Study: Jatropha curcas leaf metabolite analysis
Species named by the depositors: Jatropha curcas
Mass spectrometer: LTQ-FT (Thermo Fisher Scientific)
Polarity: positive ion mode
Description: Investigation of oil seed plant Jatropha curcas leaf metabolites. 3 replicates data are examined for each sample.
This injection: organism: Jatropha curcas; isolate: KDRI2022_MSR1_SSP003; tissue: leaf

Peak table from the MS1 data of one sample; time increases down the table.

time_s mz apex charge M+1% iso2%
1754 379.039 2.3e4 1 13 -
1757 235.181 1.1e5 - - -
1763 309.998 4.0e4 - - -
1770 376.038 1.9e5 - - -
1770 379.039 2.3e4 - - -
1775 309.998 4.8e4 - - -
1783 235.181 1.0e5 - - -
1787 380.032 5.2e4 - - -
1787 309.998 4.6e4 - - -
1801 308.001 5.5e4 - - -
1801 377.042 3.3e4 - - -
1801 379.039 2.6e4 1 11 39
1814 309.998 4.6e4 1 13 33
1814 380.032 4.2e4 - - -
1814 379.039 2.4e4 - - -
1818 235.181 7.1e4 1 22 -
1825 665.263 1.2e5 1 22 5
1825 660.308 8.4e4 1 32 -
1825 625.270 4.1e4 1 24 -
1825 377.042 3.4e4 - - -
1826 380.032 4.5e4 - - -
1826 309.998 3.7e4 1 16 -
1831 552.223 4.6e4 1 27 -
1837 376.038 1.3e5 1 23 -
1837 380.032 4.3e4 - - -
1838 433.113 1.8e6 1 17 2
1838 433.101 3.9e5 1 24 1
1838 433.108 2.8e5 1 15 14
1838 216.553 1.2e5 2 20 -
1838 887.202 9.8e4 1 49 16
1838 517.066 6.3e4 - - -
1838 865.220 6.0e4 1 53 22
1838 216.556 5.4e4 2 14 -
1838 949.173 4.2e4 1 47 -
1838 1319.308 3.9e4 1 71 31
1838 668.140 3.1e4 2 47 -
1838 1297.326 3.0e4 1 70 -
1838 1041.387 2.8e4 1 57 18
1838 271.188 2.7e4 - - -
1838 887.149 2.5e4 1 50 17
1838 887.184 2.5e4 1 63 44
1842 216.555 7.5e4 - - -
1842 216.558 4.3e4 2 19 -
1844 235.181 8.6e4 - - -
1844 377.042 3.6e4 - - -
1845 487.215 1.9e5 1 20 -
1847 482.260 1.2e5 1 23 -
1847 487.209 2.8e4 1 17 -
1847 379.038 2.5e4 - - -
1847 487.199 2.5e4 1 22 -
1853 380.032 4.9e4 1 23 -
1854 376.038 1.8e5 - - -
1854 235.181 1.1e5 - - -
1854 309.998 5.2e4 - - -
1860 235.181 8.4e4 - - -
1860 380.032 4.6e4 1 23 14
1860 617.148 3.2e4 1 23 -
1861 595.166 1.6e5 1 38 4
1864 455.094 1.5e5 - - -
1864 434.116 1.3e5 1 7 -
1867 216.553 9.4e4 2 23 -
1867 452.086 8.3e4 - - -
1867 313.071 3.8e4 1 27 -
1867 415.102 2.7e4 - - -
1867 216.551 2.4e4 2 36 -
1868 216.556 4.5e4 2 22 -
1870 433.113 2.4e6 1 22 2
1870 433.108 3.4e5 1 11 14
1870 216.553 1.1e5 2 19 -
1870 887.183 9.2e4 1 57 19
1870 216.558 5.3e4 2 18 -
1870 1335.273 4.3e4 1 67 27
1870 397.092 3.5e4 - - -
1870 1100.247 3.1e4 2 122 -
1871 433.101 4.7e5 1 21 2
1871 887.203 3.4e5 1 52 16
1871 455.095 3.2e5 1 27 2
1871 452.087 1.2e5 2 46 -
1871 216.557 1.2e5 - - -
1871 887.149 9.8e4 1 53 16
1871 668.140 9.6e4 2 55 -
1871 455.081 5.8e4 1 20 -
1871 903.167 5.1e4 1 59 16
1871 884.194 4.6e4 2 90 -
1871 1319.307 4.2e4 1 69 -
1872 376.038 1.6e5 - - -
1872 216.553 1.0e5 2 21 -
1872 1041.388 3.7e4 1 56 25
1874 277.060 3.0e4 - - -
1877 517.066 2.5e4 - - -
1880 376.038 1.9e5 1 18 -
1880 380.032 5.1e4 - - -
1880 379.039 2.5e4 - - -
1881 235.181 9.0e4 - - -
1883 309.998 4.6e4 - - -
1899 235.181 8.8e4 1 20 -
1909 449.108 7.3e4 1 28 -
1911 376.038 1.9e5 1 19 -
1911 559.244 6.0e4 1 26 -
1911 380.032 5.4e4 - - -
1911 309.998 4.8e4 - - -
1911 379.039 2.5e4 - - -
1917 235.181 1.0e5 - - -
1917 377.042 3.3e4 - - -
1921 380.032 4.3e4 1 18 -
1922 309.998 4.3e4 - - -
1927 379.039 2.4e4 - - -
1929 376.038 1.8e5 1 22 -
1929 380.032 5.2e4 - - -
1932 235.181 8.7e4 - - -
1937 380.032 5.1e4 - - -
1939 235.181 9.8e4 - - -
1939 379.039 2.4e4 - - -
1942 377.042 3.7e4 - - -
1957 379.039 2.6e4 - - -
1959 235.181 9.9e4 - - -
1959 309.999 4.1e4 - - -
1959 377.042 3.7e4 - - -
1969 376.038 2.0e5 - - -
1969 378.035 1.7e5 1 18 35
1969 308.001 5.9e4 - - -
1969 376.029 4.4e4 - - -
1969 810.875 3.0e4 - - -
1969 469.354 2.7e4 1 34 -
1970 810.400 4.0e4 - - -
1977 379.039 2.4e4 - - -
1990 376.038 1.9e5 - - -
1990 271.188 2.4e4 - - -
1998 376.038 1.7e5 - - -
1998 503.210 1.3e5 1 22 -
1998 498.255 1.1e5 1 22 -
1998 463.218 3.6e4 1 19 -
2005 235.181 1.1e5 - - -
2005 308.001 5.5e4 - - -
2008 376.038 1.9e5 1 23 -
2008 235.181 1.2e5 - - -
2008 601.153 1.2e5 1 31 -
2008 579.162 1.1e5 1 33 9
2008 579.183 1.1e5 1 28 60
2008 380.032 5.3e4 - - -
2008 379.039 2.7e4 - - -
2009 579.171 1.3e6 1 27 5
2009 579.149 2.3e5 1 23 5
2009 1157.336 1.4e5 1 56 21
2009 289.586 5.5e4 - - -
2009 289.580 4.5e4 2 19 -
2009 1179.318 4.1e4 1 49 18
2009 704.151 3.1e4 1 37 -
2011 308.001 5.6e4 1 12 -
2011 598.145 3.8e4 2 44 -
2011 601.129 2.8e4 1 24 -
2019 309.998 4.9e4 1 16 32
2036 235.181 9.3e4 - - -
2037 379.039 2.5e4 - - -
2039 380.032 4.9e4 1 21 -
2042 309.998 3.9e4 - - -
2044 379.038 2.4e4 - - -
2045 376.038 1.8e5 - - -
2045 816.987 2.3e4 1 27 -
2053 377.042 3.5e4 - - -
2055 235.181 9.3e4 1 21 -
2070 433.113 5.6e4 1 21 -
2070 377.042 3.8e4 - - -
2070 469.354 2.9e4 - - -
2070 379.039 2.6e4 - - -
2090 309.998 5.0e4 1 10 -
2090 628.318 2.4e4 1 37 -
2092 235.181 1.3e5 1 14 -
2093 633.274 3.4e4 1 20 -
2095 376.038 1.9e5 1 18 -
2095 379.039 2.4e4 - - -
2106 1030.465 3.8e4 1 47 18
2108 379.039 2.4e4 - - -
2110 309.998 4.5e4 - - -
2115 380.032 6.0e4 - - -
2115 587.304 4.6e4 1 20 -
2115 582.349 2.4e4 1 40 -
2120 376.038 2.1e5 - - -
2120 271.188 2.3e4 1 19 -
2121 1046.460 3.2e4 1 46 -
2123 309.998 5.1e4 - - -
2125 380.032 4.8e4 - - -
2134 309.998 4.5e4 - - -
2141 235.181 1.1e5 - - -
2143 309.998 4.3e4 - - -
2147 376.038 2.1e5 1 22 82
2147 380.032 6.3e4 - - -
2147 378.026 3.8e4 1 16 -
2147 810.373 3.2e4 - - -
2147 1118.724 2.7e4 - - -
2147 632.285 2.3e4 - - -
2151 235.181 9.5e4 - - -
2157 235.181 1.2e5 - - -
2159 469.354 3.1e4 - - -
2176 377.042 3.7e4 - - -
2176 471.220 3.6e4 1 18 -
2176 466.265 2.9e4 1 16 -
2180 854.440 5.0e4 1 48 10
2180 859.395 3.8e4 1 57 -
2185 235.181 1.1e5 - - -
